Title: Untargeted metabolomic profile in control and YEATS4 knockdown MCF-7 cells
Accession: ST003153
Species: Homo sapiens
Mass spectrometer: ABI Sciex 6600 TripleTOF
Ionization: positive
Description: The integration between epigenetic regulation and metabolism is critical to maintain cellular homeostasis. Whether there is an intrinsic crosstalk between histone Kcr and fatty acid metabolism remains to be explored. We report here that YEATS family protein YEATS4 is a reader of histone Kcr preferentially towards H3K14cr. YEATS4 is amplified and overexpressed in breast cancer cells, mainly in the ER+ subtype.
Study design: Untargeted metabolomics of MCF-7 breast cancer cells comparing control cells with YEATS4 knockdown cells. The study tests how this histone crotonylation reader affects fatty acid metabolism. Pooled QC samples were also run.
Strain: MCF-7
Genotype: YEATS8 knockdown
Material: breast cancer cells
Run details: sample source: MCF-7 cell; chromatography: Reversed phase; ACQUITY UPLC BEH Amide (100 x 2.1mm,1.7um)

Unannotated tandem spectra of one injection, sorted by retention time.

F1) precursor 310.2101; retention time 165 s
{"peak_mz": [41.9264,53.9375,101.0626,115.0657,126.0968,127.0819,128.1536,134.0621,136.0612,142.1557,147.0565,152.0836,162.0585,168.0763,177.1001,180.0693,198.0962,209.1267], "i": [25,25,25,25,50,25,25,25,25,25,25,25,50,25,25,100,25,50]}

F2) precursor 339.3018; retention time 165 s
{"peak_mz": [43.0569,55.0579,57.0348,69.0722,71.0886,81.0686,83.0879,93.0737,97.0707,107.0952,109.1043,121.1098,135.1137,136.0645,137.0449,152.0750,182.0777,218.1002], "i": [67,67,33,100,67,33,67,67,67,33,67,33,33,67,33,33,33,33]}

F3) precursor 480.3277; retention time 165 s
{"peak_mz": [104.1087,121.1020,184.0838,265.2617,308.3085,339.3015], "i": [4,2,2,2,2,100]}

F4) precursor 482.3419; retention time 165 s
{"peak_mz": [67.0582,86.0969,104.1087,125.0024,184.0781,339.3092,340.3092,341.3185,464.3374,480.3662], "i": [2,4,2,3,100,42,4,24,2,7]}

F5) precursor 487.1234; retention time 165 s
{"peak_mz": [79.8911,86.0969,99.0692,106.9135,151.0542,155.0337,183.0252,184.0781,185.0442,189.0246,199.2332,205.9400,212.0553,339.0737,339.3092,341.3237,384.1000,482.3581], "i": [14,14,14,14,29,43,29,100,43,14,14,14,14,43,29,58,29,29]}

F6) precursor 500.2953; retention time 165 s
{"peak_mz": [66.9145,67.0571,77.0429,81.0712,91.0511,95.0843,117.0748,119.0876,123.0819,133.1005,147.0871,159.1217,197.1361,201.1700,328.2944,337.2904,359.2662,457.2300], "i": [6,6,12,6,6,12,12,19,12,12,12,12,12,25,12,12,100,12]}

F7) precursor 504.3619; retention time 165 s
{"peak_mz": [42.9187,44.0455,71.0732,81.0712,86.0956,104.0929,117.8745,119.0891,120.9737,123.1225,184.0743,185.0403,213.0203,339.0685,363.2997,384.1000,461.3049,504.3606], "i": [4,4,4,8,12,4,8,8,4,4,12,8,8,17,90,8,8,100]}

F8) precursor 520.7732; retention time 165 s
{"peak_mz": [86.1009,104.1101,125.0024,136.0661,184.0781,185.0862,492.3636,502.3490,503.3606,505.2068,510.3847], "i": [7,31,5,7,100,7,15,5,3,3,43]}

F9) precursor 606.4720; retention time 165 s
{"peak_mz": [43.9523,62.0314,104.1072,131.1025,178.1828,184.0781,199.1063,218.8626,231.0362,250.1322,256.8289,258.1120,267.9327,268.2433,279.9766,520.3611,588.4559,606.4763], "i": [4,9,40,4,4,40,4,4,4,4,4,4,4,4,4,9,17,100]}

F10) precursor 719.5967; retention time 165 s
{"peak_mz": [86.0943,154.0553,179.0449,184.0781,185.0786,189.8079,340.0733,342.0588,343.0264,344.0501,345.0101,347.0073,393.0619,400.0134,606.4694,618.5453,701.5737,719.5929], "i": [6,6,6,100,13,6,13,13,19,13,13,13,13,13,40,13,13,36]}

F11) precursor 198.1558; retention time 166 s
{"peak_mz": [41.0403,42.9693,55.0173,57.0730,67.0571,69.0616,74.9334,83.0585,93.0737,95.0816,98.9755,100.0072,101.9164,112.0302,130.0538,130.9834,131.9841,134.8998], "i": [13,13,13,13,13,13,100,13,25,13,25,13,13,13,11,11,11,11]}

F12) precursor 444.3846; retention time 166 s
{"peak_mz": [54.0077,60.0867,69.0698,74.9346,85.0284,87.0358,94.0443,112.1373,119.0416,119.9818,121.9247,127.8388,143.8548,144.0976,145.0540,199.0686,333.7509,444.3905], "i": [10,10,10,10,38,10,10,10,10,10,10,10,10,10,19,19,19,100]}

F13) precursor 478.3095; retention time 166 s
{"peak_mz": [44.0502,45.0548,55.0558,67.0640,74.0951,80.9510,81.0712,86.1009,95.0843,97.1025,104.1130,106.9818,112.8991,119.0907,269.1210,337.2904,419.2831,444.3816], "i": [12,6,6,6,6,6,12,12,12,12,6,6,6,6,12,100,12,12]}

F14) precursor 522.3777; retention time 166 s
{"peak_mz": [86.0982,104.1101,184.0800,504.3669,522.3763], "i": [2,42,100,8,53]}

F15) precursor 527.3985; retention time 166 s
{"peak_mz": [104.1101,184.0800,339.3015,504.3637,522.3730], "i": [32,83,3,18,100]}

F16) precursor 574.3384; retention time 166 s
{"peak_mz": [45.0388,55.0485,86.0969,104.1101,114.8758,121.0866,136.0711,137.0663,167.8086,174.7886,182.0909,184.0819,197.9954,221.8039,262.0601,313.2909,556.3223,572.5857], "i": [5,5,11,29,5,5,11,5,5,5,11,21,5,5,100,21,16,11]}

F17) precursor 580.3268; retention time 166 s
{"peak_mz": [72.0755,104.1087,110.9603,136.0612,145.0963,171.0887,184.0781,190.0326,202.8559,240.1082,242.0305,243.7938,248.9733,262.0533,488.3304,522.3666,574.3357,580.3227], "i": [4,100,4,4,4,4,13,4,4,13,8,4,4,13,8,13,17,24]}

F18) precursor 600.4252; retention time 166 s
{"peak_mz": [86.0943,104.1101,105.1091,182.0928,184.0781,258.1278,262.0624,266.1139,293.9020,339.2989,344.0892,362.0927,562.3049,580.3092,582.4169], "i": [6,69,4,4,46,4,100,4,4,6,4,8,4,4,18]}

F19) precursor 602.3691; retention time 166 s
{"peak_mz": [44.0194,74.0503,86.1048,99.0790,104.1115,184.0819,184.9696,255.1986,262.0624,263.0621,264.0683,341.3133,485.2823,541.2900,544.3613,582.4033,584.3619,600.3693], "i": [8,16,8,8,72,32,16,16,94,16,24,16,24,16,32,32,16,100]}

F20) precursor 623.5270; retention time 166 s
{"peak_mz": [79.0430,80.0947,85.9223,97.0901,99.8962,103.9940,107.0894,117.0733,136.0694,146.0442,167.0811,171.1070,184.0819,205.2166,209.7673,544.3514,602.3820,623.5255], "i": [14,14,14,14,14,14,14,14,14,14,14,14,28,14,14,28,57,100]}

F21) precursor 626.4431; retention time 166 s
{"peak_mz": [81.0699,86.0982,104.1087,112.8991,119.0876,136.0678,140.0290,166.0654,175.1548,184.0819,266.1139,344.0814,362.1034,370.1409,608.4299,623.5185,624.5085,626.4381], "i": [2,16,55,2,2,4,2,2,2,32,4,8,30,4,12,6,4,100]}

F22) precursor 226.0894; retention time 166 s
{"peak_mz": [41.0430,68.0505,69.0348,73.0284,76.0396,77.0405,83.0419,94.0471,95.0309,96.0598,97.0859,107.0545,112.0555,123.0586,147.0650,151.0577,152.0768,224.2470], "i": [4,4,4,4,4,4,4,4,8,4,4,8,100,8,8,8,13,8]}

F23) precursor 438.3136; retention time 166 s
{"peak_mz": [44.0502,54.9829,57.0168,69.0734,86.1009,89.0573,123.0586,136.0711,151.0508,155.0110,184.0839,195.0874,216.1454,236.1029,266.2997,284.3012,364.2917,420.3083], "i": [45,11,11,11,11,11,11,11,11,22,11,11,11,11,93,100,22,22]}

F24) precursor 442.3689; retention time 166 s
{"peak_mz": [55.0559,59.0487,60.0802,85.0297,85.9718,96.9254,97.1040,109.1029,120.0835,136.0629,144.0993,145.0524,155.0128,175.1549,184.0801,205.2046,266.2906,442.3695], "i": [9,9,9,63,9,9,9,9,44,26,9,18,9,9,9,9,18,100]}

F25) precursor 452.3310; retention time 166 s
{"peak_mz": [44.0521,60.0845,69.0477,71.0780,85.0271,86.0983,95.0830,104.1087,110.0503,121.1067,125.0025,181.0306,184.0839,240.1061,280.3107,311.2744,442.3695,452.3300], "i": [2,2,2,2,2,36,2,40,2,2,5,7,7,12,5,10,5,100]}

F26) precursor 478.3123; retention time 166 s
{"peak_mz": [43.9570,67.0583,79.0555,80.0218,80.9548,81.0712,83.0675,86.0983,95.0857,104.1116,111.1188,133.1055,135.1187,184.0724,216.0648,337.2854,419.2804,452.3360], "i": [4,8,4,4,4,8,4,12,8,8,8,8,8,12,8,100,8,26]}

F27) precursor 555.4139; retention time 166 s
{"peak_mz": [45.9012,86.1035,104.1102,109.1131,136.0629,137.0680,177.1151,184.0801,192.9029,200.2562,225.8239,256.0593,259.1562,337.2880,357.1438,360.1859,373.9360,478.3418], "i": [3,3,8,3,3,3,3,100,3,3,3,3,3,11,3,3,3,8]}

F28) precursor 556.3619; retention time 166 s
{"peak_mz": [44.0493,62.0614,95.0857,104.1087,107.0923,124.1132,126.9078,133.0909,155.0180,163.1176,173.1279,184.0801,185.0787,190.7851,195.1188,196.1567,415.3300,457.2211], "i": [32,24,8,59,16,8,8,8,8,8,8,90,16,8,8,8,100,16]}

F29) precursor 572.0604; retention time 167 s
{"peak_mz": [86.0957,104.1130,136.0662,138.1644,140.1039,155.8433,176.7973,184.0839,185.0653,188.8566,204.1511,231.1538,262.0648,286.9424,344.0946,415.3444,554.0443,556.3291], "i": [6,26,100,6,6,6,6,26,6,6,6,6,19,6,13,19,13,13]}

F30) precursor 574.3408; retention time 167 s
{"peak_mz": [58.9353,60.0812,86.1074,104.1087,126.8381,136.0645,137.0680,162.1283,182.0607,184.0877,185.0806,192.0645,262.0557,264.0569,305.0133,313.2960,556.3291,574.3427], "i": [2,4,2,36,2,11,4,2,2,6,2,2,51,4,4,6,4,100]}
